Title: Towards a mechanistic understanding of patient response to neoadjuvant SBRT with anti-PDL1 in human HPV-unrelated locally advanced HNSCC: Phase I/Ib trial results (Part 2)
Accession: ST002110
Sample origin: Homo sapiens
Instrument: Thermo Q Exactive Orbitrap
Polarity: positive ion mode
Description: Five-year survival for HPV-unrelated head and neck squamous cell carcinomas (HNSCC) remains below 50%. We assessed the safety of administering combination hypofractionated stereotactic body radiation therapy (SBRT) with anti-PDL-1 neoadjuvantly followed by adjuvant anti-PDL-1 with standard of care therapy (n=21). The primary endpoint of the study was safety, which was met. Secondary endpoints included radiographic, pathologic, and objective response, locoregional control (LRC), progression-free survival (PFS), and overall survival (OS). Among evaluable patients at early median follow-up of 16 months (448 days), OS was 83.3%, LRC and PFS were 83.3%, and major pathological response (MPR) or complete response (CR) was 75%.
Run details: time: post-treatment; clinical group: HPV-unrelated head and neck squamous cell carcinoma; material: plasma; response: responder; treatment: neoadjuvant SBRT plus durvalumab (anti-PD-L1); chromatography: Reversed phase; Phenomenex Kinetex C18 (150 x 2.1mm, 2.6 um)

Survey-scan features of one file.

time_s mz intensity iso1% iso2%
111 229.143 7.7e4 - -
111 582.246 6.8e4 - -
112 109.022 2.9e5 - -
112 133.530 2.5e5 - -
112 114.016 2.4e5 - -
112 334.185 2.1e5 - -
112 88.112 1.7e5 - -
112 238.073 1.0e5 - -
112 209.117 9.5e4 - -
112 331.675 6.9e4 - -
112 601.264 6.8e4 - -
112 81.520 5.9e4 - -
112 185.165 5.1e4 - -
112 333.144 5.0e4 - -
112 207.017 4.0e5 - -
112 521.342 3.0e5 - -
112 74.096 2.7e5 - -
112 394.222 2.6e5 - -
112 199.169 2.4e5 - -
112 116.524 1.7e5 - -
112 145.122 1.1e5 - -
112 219.138 9.7e4 - -
112 119.090 7.7e4 - -
112 339.141 7.4e4 - -
112 187.096 6.1e4 - -
112 135.080 6.0e4 - -
112 360.274 1.5e5 - -
112 490.206 1.1e5 - -
112 194.154 1.0e5 - -
112 777.693 9.9e4 - -
112 223.169 8.6e4 - -
112 479.188 6.5e4 - -
112 85.061 5.1e4 - -
112 227.164 5.0e4 - -
113 208.015 3.4e5 - -
113 300.199 2.1e5 - -
113 526.376 1.8e5 - -
113 209.013 1.7e5 - -
113 95.060 1.6e5 - -
113 189.979 1.6e5 - -
113 276.199 9.7e4 - -
113 382.271 9.1e4 - -
113 384.274 8.4e4 - -
113 369.018 8.2e4 - -
113 207.159 7.6e4 - -
113 186.149 7.0e4 - -
113 191.978 6.8e4 - -
113 179.143 5.8e4 - -
113 139.112 5.3e4 - -
113 210.221 4.7e4 - -
113 149.096 4.3e4 - -
113 340.248 3.9e5 24 -
113 482.323 3.3e5 25 -
113 110.522 3.3e5 - -
113 81.045 3.1e5 - -
113 127.112 1.2e5 - -
113 176.070 1.1e5 - -
113 167.107 9.8e4 - -
113 118.527 8.7e4 - -
113 128.107 8.3e4 - -
113 572.370 7.6e4 - -
113 137.037 6.5e4 - -
113 110.518 6.0e4 - -
113 115.073 5.4e4 - -
113 247.037 5.3e4 - -
113 508.339 5.2e4 - -
113 330.263 3.2e5 - -
113 546.354 2.9e5 34 -
113 380.255 2.4e5 23 -
113 133.033 1.8e5 - -
113 327.992 1.6e5 - -
113 180.159 1.3e5 - -
113 153.091 9.4e4 - -
113 311.661 8.8e4 - -
113 794.605 8.7e4 - -
113 401.264 8.0e4 - -
113 230.175 7.5e4 - -
114 185.114 3.2e5 - -
114 107.070 2.8e5 - -
114 626.353 2.2e5 - -
114 456.331 2.0e5 - -
114 89.060 1.6e5 - -
114 368.020 1.4e5 - -
114 212.164 1.2e5 - -
114 102.066 1.2e5 - -
114 508.375 1.0e5 - -
114 130.086 9.5e4 - -
114 136.062 9.3e4 - -
114 142.123 9.1e4 - -
114 326.994 8.2e4 - -
114 171.993 7.4e4 - -
114 123.080 5.7e4 - -
114 100.112 5.2e4 - -
114 704.577 2.4e5 42 -
114 105.042 2.0e5 - -
114 643.379 2.0e5 36 -
114 366.263 1.9e5 - -
114 785.652 1.1e5 52 -
114 299.269 1.0e5 - -
114 118.028 1.0e5 - -
114 211.169 9.9e4 - -
114 834.599 9.9e4 - -
114 136.112 8.1e4 - -
114 228.195 7.2e4 - -
114 247.166 5.6e4 - -
114 233.914 5.4e4 - -
114 209.018 5.4e4 - -
114 301.284 3.8e5 - -
114 599.263 2.5e5 42 -
114 91.505 2.5e5 - -
114 386.289 2.0e5 - -
114 588.235 1.9e5 - -
114 231.251 1.3e5 - -
114 124.999 1.1e5 - -
114 814.687 1.0e5 - -
114 729.589 1.0e5 - -
114 789.617 8.5e4 - -
114 123.964 8.0e4 - -
114 812.671 7.4e4 - -
114 271.274 7.0e4 - -
114 706.335 6.5e4 - -
114 596.263 5.9e4 - -
114 176.143 5.0e4 - -
114 397.323 3.8e4 - -
115 302.214 3.9e5 - -
115 759.572 3.4e5 - -
115 363.216 2.9e5 - -
115 598.264 2.1e5 - -
115 772.966 1.9e5 - -
115 121.966 1.7e5 - -
115 306.151 1.6e5 - -
115 318.300 1.6e5 - -
115 295.648 1.2e5 - -
115 841.341 1.1e5 - -
115 307.149 1.0e5 - -
115 285.290 8.1e4 - -
115 132.055 7.8e4 - -
115 646.415 7.5e4 - -
115 318.280 7.1e4 - -
115 98.984 2.2e5 - -
115 590.232 1.9e5 40 -
115 104.959 1.6e5 - -
115 104.107 1.6e5 - -
115 140.011 1.6e5 - -
115 603.258 1.3e5 - -
115 104.105 1.2e5 - -
115 299.643 1.1e5 - -
115 155.046 9.5e4 - -
115 534.294 9.2e4 - -
115 523.299 9.2e4 - -
115 538.313 8.4e4 55 -
115 237.873 4.8e4 - -
115 589.233 2.2e5 - -
115 272.258 1.2e5 - -
115 771.965 8.0e4 - -
115 71.072 7.8e4 - -
115 772.466 2.4e5 32 -
115 131.962 1.2e5 - -
115 129.958 1.0e5 - -
115 478.332 9.1e4 - -
115 686.566 7.4e4 - -
115 288.289 6.5e4 - -
115 71.073 4.3e4 - -
116 251.127 1.4e5 - -
116 255.206 1.3e5 - -
116 209.117 7.4e4 - -
116 148.987 7.3e4 - -
116 200.237 6.5e4 - -
116 306.653 4.9e4 - -
116 512.334 3.6e5 25 -
116 244.190 2.8e5 - -
116 133.033 7.0e4 - -
116 362.216 6.2e4 - -
116 772.584 5.4e4 - -
116 197.153 4.4e4 - -
116 295.226 3.2e4 - -
116 160.996 2.3e5 - -
116 214.253 8.6e4 - -
116 450.320 5.9e4 - -
117 358.295 1.5e5 - -
117 813.683 1.4e5 - -
117 811.667 1.3e5 - -
117 558.260 1.2e5 - -
117 148.987 1.0e5 - -
117 734.568 9.7e4 - -
117 478.323 7.0e4 - -
117 813.617 6.6e4 - -
117 124.999 6.1e4 - -
117 795.609 5.5e4 - -
117 148.981 5.3e4 - -
117 560.259 4.6e4 - -
117 82.997 4.5e4 - -
117 131.956 4.4e4 - -
117 731.605 2.1e5 48 -
117 394.294 1.3e5 - -
117 289.640 1.2e5 - -
117 290.639 6.9e4 - -
117 759.635 6.7e4 - -
117 414.320 5.2e4 - -
117 836.613 4.5e4 - -
117 338.341 3.4e4 - -
117 537.306 1.2e5 90 -
117 601.264 6.5e4 - -
117 717.590 3.6e4 - -
118 269.258 3.2e5 17 -
118 151.111 5.3e4 - -
118 280.162 3.0e4 - -
118 544.336 3.3e5 23 -
118 785.588 2.3e5 - -
118 290.139 2.1e5 - -
118 812.612 1.7e5 - -
118 186.131 1.6e5 - -
118 396.310 1.6e5 - -
118 310.154 1.5e5 51 -
118 181.086 1.3e5 - -
118 302.305 1.2e5 - -
118 223.096 9.8e4 - -
118 584.276 8.9e4 - -
118 85.067 7.5e4 - -
118 227.200 6.0e4 - -
118 213.196 5.4e4 - -
118 446.237 5.4e4 - -
118 768.589 5.3e4 - -
118 85.061 5.1e4 - -
118 171.138 4.1e4 - -
118 615.250 3.7e4 - -
118 284.331 2.9e4 - -
118 214.180 7.6e4 - -
118 186.009 5.0e4 - -
118 240.232 3.7e4 - -
119 209.153 4.5e4 - -
119 763.594 3.7e4 - -
119 422.325 6.2e4 - -
119 300.289 6.0e4 - -
119 227.163 5.7e4 - -
119 372.310 2.3e5 27 -
119 583.254 1.9e5 - -
119 780.551 6.4e4 - -
119 835.604 4.7e4 - -
119 787.662 3.9e4 - -
119 586.275 2.8e4 - -
119 171.100 2.4e4 - -
119 118.065 2.2e4 - -
120 398.326 2.6e5 - -
120 258.279 8.7e4 - -
120 90.507 8.0e4 - -
120 352.224 7.3e4 - -
120 448.341 6.9e4 - -
120 510.355 4.9e4 - -
120 448.305 4.2e4 - -
120 773.586 2.3e4 - -
120 144.941 2.1e4 - -
120 145.040 2.0e4 - -
120 155.143 1.8e4 - -
120 242.283 1.8e4 - -
120 228.957 1.8e4 - -
120 85.061 1.6e4 - -
120 83.042 1.6e4 - -
120 770.602 1.6e4 - -
120 744.589 1.5e4 - -
120 383.982 1.1e4 - -
121 480.344 1.5e5 29 -
121 272.258 7.2e4 - -
121 112.519 3.6e4 - -
121 367.991 1.5e4 - -
121 145.035 1.4e4 - -
121 837.618 1.4e4 - -
121 815.692 1.3e4 - -
121 766.537 1.2e4 - -
121 235.913 1.2e4 - -
122 228.195 3.0e5 13 -
122 250.177 3.4e4 - -
122 450.357 2.2e4 - -
122 211.169 1.5e4 - -
122 526.263 4.1e4 - -
122 233.110 1.9e4 - -
122 760.640 1.4e4 - -
123 450.320 1.2e5 23 -
123 432.310 6.7e4 31 -
123 467.347 4.2e4 - -
123 414.299 3.0e4 - -
123 472.303 2.5e4 - -
123 400.341 1.3e5 24 -
123 279.093 5.5e4 - -
123 378.239 2.7e4 - -
123 283.238 2.3e4 - -
123 548.370 2.0e4 39 -
123 191.164 1.2e4 - -
123 733.611 9.3e3 - -
123 741.524 8.9e3 - -
123 271.241 8.1e3 - -
123 753.587 6.0e3 - -
123 706.590 5.6e3 - -
124 426.357 3.5e5 28 -
124 332.331 6.4e4 29 -
124 782.566 5.1e4 - -
124 848.520 2.3e4 - -
124 145.022 2.1e4 - -
124 540.365 1.3e4 - -
124 91.006 1.2e4 - -
124 823.508 1.1e4 - -
124 850.520 8.5e3 - -
124 251.127 9.0e4 - -
124 415.211 4.9e4 - -
124 808.582 4.1e4 - -
124 305.222 3.2e4 - -
124 806.566 1.5e4 - -
124 820.490 1.0e4 - -
124 790.620 9.6e3 - -
124 788.668 5.8e3 - -
124 781.555 1.5e4 - -
125 593.332 1.5e4 - -
125 233.914 1.2e4 - -
125 146.833 7.9e3 - -
125 225.196 4.0e4 - -
125 326.378 1.3e4 - -
125 616.176 9.7e3 - -
126 158.154 1.2e5 - -
126 209.153 4.1e4 - -
126 824.505 7.9e3 - -
126 371.326 2.8e4 - -
126 135.080 2.4e4 - -
126 833.584 1.6e4 - -
126 111.521 8.6e3 - -
126 849.524 8.5e3 - -
126 241.227 8.4e3 - -
127 437.193 2.6e5 25 6
127 286.143 2.6e5 17 -
127 453.166 8.4e4 35 -
127 460.268 6.6e4 35 -
127 281.138 2.6e4 - -
128 225.196 2.6e4 - -
128 300.289 1.2e4 - -
128 188.007 1.0e4 - -
129 453.166 9.4e4 - -
129 438.196 6.7e4 - -
129 119.085 4.1e4 - -
129 417.217 3.3e4 - -
129 585.270 2.7e4 - -
129 851.396 2.5e4 - -
129 284.330 1.8e4 - -
129 102.947 5.4e3 - -
129 212.201 5.3e4 - -
130 145.041 1.7e4 - -
130 144.923 1.6e4 - -
130 312.158 1.3e4 - -
131 558.261 8.2e3 - -
131 242.880 7.3e3 - -
131 144.933 2.2e4 - -
131 186.008 2.0e4 - -
131 849.524 1.2e4 - -
131 304.299 6.2e3 - -
132 145.019 1.9e4 - -
132 820.490 7.4e3 - -
132 430.377 3.5e4 - -
132 104.107 1.8e4 - -
132 428.372 1.6e4 - -
132 447.382 1.5e4 - -
132 144.939 1.5e4 - -
132 872.521 1.2e4 - -
132 344.774 6.0e3 - -
134 90.976 4.5e4 - -
134 281.164 2.5e4 - -
134 252.909 1.3e4 - -
134 102.947 1.1e4 - -
134 144.941 2.1e4 - -
134 86.096 1.1e4 - -
135 123.971 1.0e4 - -
136 144.934 2.7e4 - -
136 104.959 8.9e4 - -
136 106.957 4.4e4 - -
136 144.923 2.3e4 - -
136 106.045 1.5e4 - -
137 239.117 1.6e4 - -
137 429.372 2.5e5 40 -
137 447.382 4.2e4 - -
137 148.987 3.9e4 - -
137 145.127 3.8e4 - -
137 144.838 3.4e4 - -
137 496.339 3.2e4 - -
137 145.032 3.0e4 - -
137 131.956 2.9e4 - -
137 221.870 2.6e4 - -
137 104.952 1.7e4 - -
137 872.521 1.4e4 - -
137 223.988 1.9e4 - -
137 253.227 1.1e4 - -
137 88.076 7.7e3 - -
138 129.958 4.0e4 - -
138 144.931 2.8e4 - -
138 145.023 2.6e4 - -
138 171.943 1.2e5 - -
139 81.045 2.0e5 - -
139 113.071 1.8e5 - -
139 84.081 1.6e5 - -
139 173.941 5.5e4 - -
139 145.030 3.0e4 - -
140 74.096 7.8e4 - -
140 145.126 6.0e4 - -
140 131.962 5.8e4 - -
